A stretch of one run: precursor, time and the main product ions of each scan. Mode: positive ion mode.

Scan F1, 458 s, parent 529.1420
strong (>30%): 131.0488
medium (5-30%): 177.0558 132.0519
weak (<5%): 178.0590 339.1125 219.0432 149.0616 179.0741 103.0544 151.0918 329.1643 201.0585 331.0745 127.0536 145.0239 293.1104 321.1224

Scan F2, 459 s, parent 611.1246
strong (>30%): 147.0443
medium (5-30%): 303.0517 148.0482 291.0831 309.0926
weak (<5%): 165.0556 292.0875 304.0466

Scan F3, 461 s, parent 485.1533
strong (>30%): 177.0555 85.0279 71.0507
medium (5-30%): 339.1040 129.0574 178.0562 145.0280 339.1505 147.0743 97.0325 485.1481
weak (<5%): 321.0968 287.0955

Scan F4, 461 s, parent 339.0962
strong (>30%): 177.0541 145.0273
medium (5-30%): 178.0603
weak (<5%): 97.0285 149.0608 117.0324 81.0340 85.0312 146.0387 177.1501

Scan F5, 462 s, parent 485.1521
strong (>30%): 177.0553 85.0272
medium (5-30%): 71.0482 129.0525 178.0618 339.1075 147.0634
weak (<5%): 145.0303 72.0540 131.0473 323.1091 86.0343 340.1407 97.0246 287.0860 127.0358

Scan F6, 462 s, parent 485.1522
strong (>30%): 177.0547
medium (5-30%): 85.0278 71.0504 129.0545 147.0642 339.1047 178.0556
weak (<5%): 99.0445 86.0292 97.0232 147.0920 75.0555 103.0357 179.0663 145.0318 112.0431 217.1871 121.1216

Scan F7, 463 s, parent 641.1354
strong (>30%): 177.0553
medium (5-30%): 339.1083 303.0498 178.0578 321.0999
weak (<5%): 322.0883 340.0996

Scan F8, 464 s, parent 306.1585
strong (>30%): 161.0967 140.0716 288.1600 126.0544 133.1007 122.0616 260.1622
medium (5-30%): 270.1494 135.0824 154.0854 119.0875 112.0769 136.0806 194.1192 171.1174 192.1372 123.0698 143.0853 289.1602 97.0295 127.0577 149.0980 146.0744 181.1038 166.0848 138.0916 278.1771 141.0768

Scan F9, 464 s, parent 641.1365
strong (>30%): 177.0548
medium (5-30%): 303.0509 178.0589 339.1061 321.0965
weak (<5%): 145.0297 340.1073 304.0531

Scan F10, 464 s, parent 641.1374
strong (>30%): 177.0542
medium (5-30%): 303.0485 178.0568 339.1063 321.0945
weak (<5%): 340.1104 145.0275

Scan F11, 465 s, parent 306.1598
strong (>30%): 140.0694 288.1585 161.0965 122.0598 133.1016 260.1656 126.0547 192.1357
medium (5-30%): 154.0871 149.0991 152.0701 141.0814 162.1035 119.0827 74.0578 278.1772 270.1436 135.0797 97.0254 173.0964 271.1489 289.1633 134.1112 105.0701 176.1105 146.0726 107.0928 93.0679

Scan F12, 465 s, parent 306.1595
strong (>30%): 161.0951 140.0711 288.1587 122.0600 133.0984 135.0791 126.0540
medium (5-30%): 260.1623 270.1499 242.1514 278.1798 192.1434 154.0841 176.1070 97.0279 166.0854 143.0837 119.0877 171.1208 289.1606 149.0903 107.0866 194.1092 141.0704 162.0979 110.0600 261.1791 210.1494

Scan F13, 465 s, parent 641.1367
strong (>30%): 177.0549
medium (5-30%): 303.0502 339.1080 178.0580 321.0948
weak (<5%): 145.0276 304.0525

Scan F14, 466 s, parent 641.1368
strong (>30%): 177.0547
medium (5-30%): 303.0488 178.0589 339.1077 321.0941
weak (<5%): 145.0285

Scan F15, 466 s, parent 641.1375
strong (>30%): 177.0547
medium (5-30%): 303.0505 178.0583 339.1071 321.0962
weak (<5%): 145.0278 304.0534

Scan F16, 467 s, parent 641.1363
strong (>30%): 177.0546
medium (5-30%): 303.0487 339.1050 178.0576 321.0974
weak (<5%): 145.0276

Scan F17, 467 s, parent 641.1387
strong (>30%): 177.0547
medium (5-30%): 303.0512 178.0577 339.1082 321.0954
weak (<5%): 145.0278

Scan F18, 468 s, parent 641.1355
strong (>30%): 177.0548
medium (5-30%): 303.0490 339.1065 178.0580 321.0956
weak (<5%): 145.0309

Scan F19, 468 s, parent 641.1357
strong (>30%): 177.0545
medium (5-30%): 339.1062 303.0512 178.0581 321.0969
weak (<5%): 145.0282 340.1087 304.0542

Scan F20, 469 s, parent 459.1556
strong (>30%): 121.0643 149.0599 131.0492 103.0553
medium (5-30%): 93.0704 150.0626 132.0523 104.0568 279.1074 77.0375
weak (<5%): 94.0729 79.0544 122.0689 297.1139 69.0343 91.0513 85.0290 279.1703 127.0411

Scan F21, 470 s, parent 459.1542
strong (>30%): 121.0649 149.0602 131.0497 103.0547
medium (5-30%): 93.0695 122.0677 150.0600 91.0531 104.0581
weak (<5%): 79.0543 77.0385 132.0530 85.0297 279.1032 71.0115 94.0748

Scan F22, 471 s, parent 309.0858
strong (>30%): 163.0393
medium (5-30%): 145.0298 164.0400 135.0445
weak (<5%): 111.0403 147.0414 83.0471 117.0363

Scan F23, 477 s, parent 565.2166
strong (>30%): 177.0556
medium (5-30%): 339.1071 178.0574 321.0977 209.1357

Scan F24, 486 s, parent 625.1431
strong (>30%): 287.0554 177.0537
medium (5-30%): 288.0602 301.0730 178.0593 625.1492 339.1065
weak (<5%): 163.0412 607.1752 340.1083

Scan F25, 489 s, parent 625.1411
strong (>30%): 287.0545 177.0551
medium (5-30%): 288.0567
weak (<5%): 178.0569 339.1079 321.0974 289.0614 145.0317

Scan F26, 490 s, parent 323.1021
strong (>30%): 177.0563 145.0288
medium (5-30%): 163.0365 178.0576 117.0376 133.0420

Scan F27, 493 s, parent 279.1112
strong (>30%): 149.0588 97.0272 147.0814 197.0957 169.1003
medium (5-30%): 215.1059 187.1122 243.1032 165.0931 118.0758 91.0545 93.0694 170.1025 119.0869 146.0702 117.0692 150.0636 225.0853 148.0833 199.1104 121.0694 129.0683 120.0890 141.0701 179.0892 159.1190 157.0981 154.0858

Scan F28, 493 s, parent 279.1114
strong (>30%): 147.0804 149.0601 97.0278 215.1062 169.1011 197.0970
medium (5-30%): 243.1014 117.0695 165.0921 187.1089 146.0749 119.0848 148.0838 121.0657 118.0781 216.1110 105.0690 159.1132 91.0533 79.0563 225.0924 93.0701 69.0333 145.0703 154.0780 185.0940 150.0646 199.1101

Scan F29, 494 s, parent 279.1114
strong (>30%): 149.0603 147.0802 97.0282 169.1012 215.1069
medium (5-30%): 197.0950 91.0533 243.1013 146.0730 93.0690 165.0924 118.0761 117.0692 121.0649 119.0858 187.1118 105.0716 159.1183 148.0841 150.0647 198.0979 143.0833 170.1029 199.1140 216.1089 141.0666 154.0773 171.1157

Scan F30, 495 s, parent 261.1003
strong (>30%): 149.0611 147.0797
medium (5-30%): 169.1002 97.0282 215.1152 150.0620 117.0688 187.1113 105.0675 121.0652 243.1040 118.0751 93.0688 197.0972 146.0695 173.1030 69.0322 107.0477 155.0830 154.0749 145.0681 141.0768 77.0365 119.0844 170.1006 145.0972 167.0805 94.0689

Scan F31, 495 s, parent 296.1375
strong (>30%): 147.0805 149.0603 243.1021 215.1052 97.0298 197.0917 165.0935 169.1017
medium (5-30%): 159.1119 117.0674 225.0918 148.0876 213.0881 187.1138 119.0821 216.1120 244.1020 121.0612 93.0694 69.0318 185.0976 105.0701 131.0477 145.0632 261.1097 146.0743 156.0880 166.0997

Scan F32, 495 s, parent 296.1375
strong (>30%): 149.0601 147.0800 215.1061 243.1023 97.0292 165.0905
medium (5-30%): 119.0843 169.1037 187.1131 197.0974 117.0684 91.0543 216.1123 105.0713 244.1062 148.0847 199.1047 150.0638 225.0883 159.1173 146.0714 173.1000 185.0974 145.0633 121.0642 118.0765 95.0812 170.1098

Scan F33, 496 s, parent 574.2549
strong (>30%): 279.1221 261.1126 243.1019
medium (5-30%): 280.1238 296.1522 244.1053 262.1157
weak (<5%): 281.1216 147.0801 149.0546 296.2108 297.1426 217.1259

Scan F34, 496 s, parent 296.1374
strong (>30%): 149.0600 147.0821 243.1004 215.1073 97.0291 165.0909
medium (5-30%): 197.0960 169.1010 150.0632 173.0956 187.1118 199.1085 117.0705 244.1034 159.1174 216.1086 146.0721 69.0325 93.0688 148.0871 119.0845 185.0956 171.1163 121.0600 225.0962 118.0754 143.0849 111.0471

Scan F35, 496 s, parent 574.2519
strong (>30%): 279.1220 261.1141 243.0999
medium (5-30%): 280.1228 296.1498 262.1173 244.1083
weak (<5%): 297.1483 149.0562 281.1319 147.0775 279.2623

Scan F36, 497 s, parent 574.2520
strong (>30%): 279.1217 261.1127 243.1030
medium (5-30%): 280.1270 296.1488 244.1027 147.0854 262.1134
weak (<5%): 233.1165 149.0569 281.1377 297.1558 165.0922

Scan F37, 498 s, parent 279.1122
strong (>30%): 149.0601 147.0798 97.0278 169.0992
medium (5-30%): 215.1064 197.0979 243.0965 105.0693 165.0944 91.0529 119.0849 121.0658 187.1134 117.0679 93.0696 141.0737 159.1169 118.0760 143.0838 146.0725 225.0915 154.0808 148.0861 150.0622 198.0966 107.0494 173.0924 159.0788

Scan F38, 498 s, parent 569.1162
strong (>30%): 303.0508 105.0340 249.0732
medium (5-30%): 304.0521 109.0299 127.0374 267.0748 106.0376 267.1082 182.0865 145.0512 250.0742 207.0640 131.0526 209.1700

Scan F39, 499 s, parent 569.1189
strong (>30%): 303.0490 105.0333
medium (5-30%): 249.0784 304.0514 145.0524 109.0291 267.0859 127.0362 305.0489
weak (<5%): 69.0343 85.0391 123.0429 268.0911 273.2141 175.0747 99.0457 111.0399 453.2060

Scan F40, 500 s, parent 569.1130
strong (>30%): 303.0505 105.0322 249.0743
medium (5-30%): 267.0867 123.0443 304.0586 145.0513 127.0371 81.0313 97.0226 109.0297 106.0393
weak (<5%): 250.0720

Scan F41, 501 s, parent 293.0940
strong (>30%): 147.0439
medium (5-30%): 119.0476 148.0506 91.0515 215.1105 243.0943
weak (<5%): 107.0595 131.0845 73.0357 105.0719

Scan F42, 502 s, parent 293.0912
strong (>30%): 147.0444
medium (5-30%): 148.0484 119.0493 91.0538
weak (<5%): 131.0463 225.1275 119.0868 169.1760 65.0337 111.0428 120.0531

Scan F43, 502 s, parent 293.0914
strong (>30%): 147.0439
medium (5-30%): 119.0492 148.0469 149.0612
weak (<5%): 91.0510 131.0473 241.1092 83.0528 201.0531

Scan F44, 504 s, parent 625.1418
strong (>30%): 177.0552
medium (5-30%): 287.0554 339.1067 321.0925 178.0578
weak (<5%): 145.0281 322.0943 288.0679 340.1250 179.0492

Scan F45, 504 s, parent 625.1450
strong (>30%): 177.0546
medium (5-30%): 287.0525 178.0572 339.1080 321.0964
weak (<5%): 145.0311 288.0606 322.0936 340.1102

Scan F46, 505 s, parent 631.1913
strong (>30%): 303.0491 121.1005
medium (5-30%): 93.0693 167.1059 311.1546 149.0967 304.0537 107.0868 329.1385 75.0422 293.1429
weak (<5%): 95.0799 305.0463 122.1028 145.0706 177.0559 93.1183 111.0709 94.0703 373.3087 451.1259 303.2415

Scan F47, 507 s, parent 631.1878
strong (>30%): 303.0488 121.0993
medium (5-30%): 93.0700 311.1432 149.0989 304.0510 293.1427 122.1031 167.1189 107.0844 110.0267 237.1438 125.0620 145.0468 312.2027 94.0741 294.1525
weak (<5%): 145.0718 305.0423

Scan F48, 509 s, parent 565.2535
strong (>30%): 177.0543
medium (5-30%): 339.1095 178.0583 340.1123 321.0937
weak (<5%): 145.0284 209.1553 191.1388 81.0769 195.0624 127.0362

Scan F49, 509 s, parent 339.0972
strong (>30%): 177.0545
medium (5-30%): 145.0290 178.0567 85.0256 97.0303 146.0241 164.0737 117.0315 149.0708

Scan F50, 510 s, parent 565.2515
strong (>30%): 177.0562
medium (5-30%): 339.1050 178.0562
weak (<5%): 109.0717 191.1510 145.0265 89.0595 321.1401

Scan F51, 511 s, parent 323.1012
strong (>30%): 177.0554 145.0275
medium (5-30%): 178.0564
weak (<5%): 149.0633 117.0305 85.0282 137.0605 146.0313 179.0742

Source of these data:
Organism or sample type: Eremophila arbuscula
Acquired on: micrOTOF-Q II
This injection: material: leaf extract; phylogenetic clade: h; setting: eremean
Study: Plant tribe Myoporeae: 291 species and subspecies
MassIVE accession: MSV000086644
